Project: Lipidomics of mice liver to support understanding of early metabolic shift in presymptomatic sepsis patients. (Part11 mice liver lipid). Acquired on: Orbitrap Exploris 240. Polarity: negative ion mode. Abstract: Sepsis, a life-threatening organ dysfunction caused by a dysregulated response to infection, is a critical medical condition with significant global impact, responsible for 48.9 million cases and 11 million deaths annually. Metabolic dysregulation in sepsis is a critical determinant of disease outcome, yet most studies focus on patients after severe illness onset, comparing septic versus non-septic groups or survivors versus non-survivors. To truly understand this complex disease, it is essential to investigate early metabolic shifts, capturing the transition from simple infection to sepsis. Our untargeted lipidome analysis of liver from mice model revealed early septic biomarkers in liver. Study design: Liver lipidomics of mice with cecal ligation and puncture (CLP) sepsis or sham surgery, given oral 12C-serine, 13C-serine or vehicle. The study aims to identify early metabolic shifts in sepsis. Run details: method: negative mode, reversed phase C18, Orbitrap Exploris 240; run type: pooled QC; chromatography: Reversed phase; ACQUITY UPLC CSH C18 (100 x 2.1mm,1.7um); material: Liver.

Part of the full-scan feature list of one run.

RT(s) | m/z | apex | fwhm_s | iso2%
459 | 871.184 | 1.9e6 | 9 | -
460 | 873.157 | 4.3e6 | 6 | 60
461 | 793.169 | 1.8e6 | 8 | 102
462 | 206.973 | 5.5e6 | 20 | -
463 | 210.950 | 1.6e6 | 15 | -
466 | 843.167 | 1.8e6 | 7 | 59
468 | 896.563 | 1.5e6 | 14 | -
468 | 828.575 | 1.9e7 | 12 | 15
468 | 567.088 | 3.7e6 | 7 | 35
469 | 743.139 | 1.2e7 | 8 | 57
469 | 833.189 | 3.9e6 | 7 | 64
469 | 879.194 | 2.7e6 | 7 | 69
469 | 521.082 | 2.2e6 | 7 | 31
469 | 893.155 | 1.5e6 | 8 | 79
470 | 738.508 | 3.5e7 | 9 | 13
472 | 806.495 | 2.5e6 | 10 | 15
477 | 1042.120 | 3.0e6 | 7 | 42
477 | 1050.153 | 2.9e6 | 6 | 75
477 | 1040.122 | 2.5e6 | 6 | -
477 | 1032.091 | 2.1e6 | 13 | 61
479 | 1021.197 | 1.7e7 | 14 | 79
479 | 941.205 | 1.3e7 | 9 | -
479 | 387.097 | 7.4e6 | 8 | 24
479 | 241.056 | 4.6e6 | 8 | -
479 | 225.025 | 2.6e6 | 8 | -
479 | 1019.222 | 2.2e6 | 10 | -
480 | 951.234 | 1.8e8 | 8 | 80
480 | 313.078 | 6.9e7 | 8 | 13
480 | 239.060 | 4.5e7 | 8 | -
480 | 943.204 | 1.4e7 | 10 | 40
480 | 297.047 | 8.6e6 | 7 | -
480 | 240.059 | 6.4e6 | 7 | 8
480 | 968.223 | 4.8e6 | 9 | 81
480 | 224.027 | 3.9e6 | 8 | 8
480 | 298.046 | 1.9e6 | 7 | -
481 | 223.028 | 2.8e7 | 8 | -
481 | 977.230 | 3.0e6 | 8 | 74
481 | 507.121 | 1.9e6 | 8 | -
482 | 461.116 | 4.9e6 | 8 | 22
483 | 579.070 | 1.7e6 | 7 | -
484 | 202.079 | 4.2e6 | 16 | -
484 | 832.511 | 2.2e6 | 10 | 18
485 | 764.523 | 2.5e7 | 10 | 14
487 | 789.144 | 1.5e7 | 9 | 63
487 | 797.603 | 2.2e6 | 10 | 14
487 | 743.139 | 1.9e8 | 9 | 58
487 | 815.178 | 4.8e6 | 9 | 64
488 | 833.189 | 1.9e7 | 10 | 69
488 | 896.185 | 3.1e6 | 11 | 72
489 | 932.105 | 3.2e6 | 6 | 73
489 | 924.077 | 1.5e6 | 8 | 50
490 | 903.152 | 4.3e6 | 9 | 70
490 | 714.508 | 2.4e7 | 9 | 11
490 | 869.165 | 9.8e6 | 10 | 102
490 | 947.181 | 9.4e6 | 10 | 68
491 | 828.576 | 9.3e6 | 10 | 15
491 | 567.088 | 7.2e6 | 7 | 33
491 | 521.082 | 3.2e6 | 7 | 33
491 | 782.495 | 2.0e6 | 10 | 13
494 | 667.141 | 5.5e6 | 9 | 50
494 | 746.512 | 1.7e6 | 9 | 14
505 | 808.510 | 1.5e6 | 11 | 13
505 | 740.523 | 1.3e7 | 10 | 13
519 | 764.523 | 1.6e6 | 15 | -
535 | 722.513 | 2.4e6 | 9 | 13
537 | 1085.128 | 3.3e6 | 10 | 98
539 | 878.591 | 1.9e7 | 10 | 19
539 | 946.578 | 2.0e6 | 11 | 21
541 | 817.158 | 9.9e6 | 8 | 67
541 | 727.108 | 4.1e6 | 8 | 57
541 | 907.207 | 2.7e6 | 8 | 76
541 | 1021.199 | 2.0e6 | 12 | 81
541 | 1027.160 | 1.9e6 | 10 | 38
541 | 1025.156 | 1.7e6 | 10 | -
541 | 1026.160 | 1.7e6 | 10 | -
547 | 778.560 | 3.7e6 | 10 | 13
560 | 256.955 | 1.5e6 | 97 | -
562 | 210.950 | 1.6e6 | 100 | -
564 | 804.576 | 3.4e7 | 12 | 13
564 | 1085.128 | 2.0e6 | 10 | 102
564 | 873.566 | 1.5e6 | 13 | -
566 | 872.563 | 3.3e6 | 13 | -
566 | 934.533 | 1.7e6 | 13 | -
568 | 817.157 | 1.2e7 | 12 | 66
568 | 961.212 | 7.3e6 | 10 | 66
568 | 727.108 | 4.9e6 | 12 | 61
569 | 907.207 | 4.1e6 | 12 | 72
570 | 1021.200 | 2.8e6 | 11 | 73
571 | 943.184 | 2.0e6 | 10 | 103
571 | 977.170 | 1.5e6 | 9 | 91
578 | 582.510 | 6.1e6 | 9 | 12
578 | 572.481 | 1.7e6 | 10 | 35
578 | 650.497 | 2.1e6 | 7 | 11
581 | 854.591 | 2.6e7 | 12 | 16
581 | 790.539 | 2.4e7 | 12 | 16
581 | 1085.128 | 2.5e6 | 8 | 104
581 | 922.578 | 2.1e6 | 14 | 20
581 | 858.526 | 1.7e6 | 13 | 19
587 | 803.105 | 9.5e6 | 13 | 65
601 | 206.973 | 5.5e6 | 45 | -
602 | 743.139 | 1.6e6 | 10 | 63
603 | 595.101 | 1.6e6 | 10 | -
605 | 830.591 | 4.3e7 | 12 | 15
605 | 893.155 | 8.7e6 | 10 | 72
605 | 898.578 | 3.7e6 | 14 | 17
605 | 803.105 | 2.9e6 | 10 | 62
606 | 965.195 | 1.5e7 | 8 | 85
606 | 875.145 | 5.8e6 | 8 | 70
606 | 960.549 | 2.0e6 | 14 | 19
612 | 1025.162 | 8.1e6 | 12 | 96
622 | 1085.128 | 1.5e6 | 8 | -
623 | 909.207 | 2.3e6 | 9 | 33
623 | 1086.129 | 1.7e6 | 10 | 65
623 | 743.139 | 1.3e7 | 10 | 58
623 | 818.158 | 3.4e6 | 9 | -
623 | 1124.171 | 1.7e6 | 6 | 93
624 | 819.156 | 2.9e6 | 10 | 27
625 | 817.157 | 4.0e6 | 10 | -
625 | 907.207 | 3.1e6 | 9 | -
625 | 1093.240 | 2.9e6 | 14 | -
625 | 1053.248 | 1.5e6 | 13 | -
626 | 202.079 | 3.4e6 | 12 | -
626 | 1045.241 | 2.7e6 | 13 | -
627 | 225.025 | 2.3e6 | 10 | -
627 | 1025.253 | 1.3e8 | 10 | 90
627 | 313.078 | 3.1e7 | 10 | 14
627 | 223.028 | 2.2e7 | 10 | -
627 | 297.047 | 5.1e6 | 10 | -
627 | 1042.242 | 5.0e6 | 14 | 93
627 | 240.058 | 3.8e6 | 10 | 10
627 | 241.056 | 2.8e6 | 10 | -
629 | 766.539 | 6.6e7 | 12 | 14
629 | 239.060 | 2.8e7 | 10 | -
629 | 1017.223 | 1.2e7 | 14 | 49
629 | 1015.224 | 9.9e6 | 13 | -
629 | 387.097 | 8.2e6 | 10 | 19
629 | 834.526 | 4.9e6 | 14 | -
629 | 224.027 | 3.0e6 | 10 | -
629 | 896.496 | 2.9e6 | 14 | -
629 | 1046.240 | 1.7e6 | 13 | -
629 | 1094.241 | 2.8e6 | 14 | -
629 | 1052.250 | 1.9e6 | 12 | -
629 | 1051.249 | 1.7e6 | 13 | -
633 | 1095.216 | 1.2e7 | 21 | 91
633 | 595.101 | 1.9e6 | 9 | 37
634 | 792.554 | 2.2e6 | 10 | 16
635 | 1106.110 | 2.1e6 | 19 | -
635 | 1116.139 | 1.9e6 | 24 | 48
635 | 1114.140 | 1.6e6 | 23 | -
638 | 893.155 | 1.5e6 | 12 | 78
652 | 742.539 | 1.2e7 | 11 | 13
654 | 206.973 | 3.4e6 | 35 | -
654 | 856.607 | 2.4e6 | 13 | 16
668 | 1025.162 | 1.8e6 | 24 | 93
682 | 743.139 | 1.7e6 | 10 | 58
723 | 1011.200 | 1.9e6 | 11 | 86
750 | 1035.231 | 5.1e6 | 13 | 73
752 | 832.607 | 2.4e6 | 15 | 16
762 | 1011.201 | 3.2e6 | 12 | 89
763 | 1081.170 | 2.5e6 | 12 | 80
763 | 1003.170 | 2.1e6 | 12 | 48
763 | 1001.172 | 1.7e6 | 12 | -
763 | 1079.188 | 1.6e6 | 13 | -
783 | 1003.170 | 2.0e6 | 10 | 46
783 | 1001.171 | 1.7e6 | 9 | -
783 | 877.144 | 1.7e6 | 8 | -
784 | 1079.188 | 1.5e6 | 9 | -
788 | 593.122 | 2.3e6 | 5 | -
790 | 1169.237 | 8.4e6 | 8 | -
790 | 1172.234 | 5.0e6 | 8 | -
790 | 1099.271 | 2.5e8 | 5 | 98
790 | 239.060 | 8.2e7 | 5 | -
790 | 223.028 | 7.2e7 | 5 | -
790 | 1091.241 | 2.3e7 | 5 | 56
790 | 1089.243 | 1.8e7 | 5 | -
790 | 202.079 | 1.4e7 | 5 | -
790 | 240.059 | 1.1e7 | 4 | -
790 | 224.027 | 8.5e6 | 5 | -
790 | 241.056 | 8.5e6 | 5 | -
790 | 225.025 | 6.9e6 | 4 | -
790 | 203.087 | 3.5e6 | 4 | -
790 | 1126.269 | 2.8e6 | 4 | 54
790 | 1125.268 | 2.3e6 | 5 | -
790 | 1100.429 | 1.9e6 | 5 | -
790 | 1121.257 | 1.5e6 | 4 | -
791 | 313.078 | 3.2e7 | 5 | 14
791 | 387.097 | 1.2e7 | 5 | 18
791 | 1071.167 | 1.1e7 | 5 | 90
791 | 1118.267 | 7.6e6 | 5 | 44
791 | 1115.210 | 6.9e6 | 5 | 84
791 | 1116.266 | 6.4e6 | 5 | -
791 | 297.047 | 5.8e6 | 5 | 13
791 | 1167.259 | 3.9e6 | 5 | -
792 | 965.195 | 4.8e7 | 5 | -
792 | 966.195 | 4.8e7 | 5 | 53
792 | 1025.161 | 2.4e7 | 5 | 86
792 | 875.145 | 1.9e7 | 4 | 68
792 | 1171.234 | 7.4e6 | 8 | -
792 | 803.105 | 4.2e6 | 5 | -
792 | 1173.233 | 3.1e6 | 9 | -
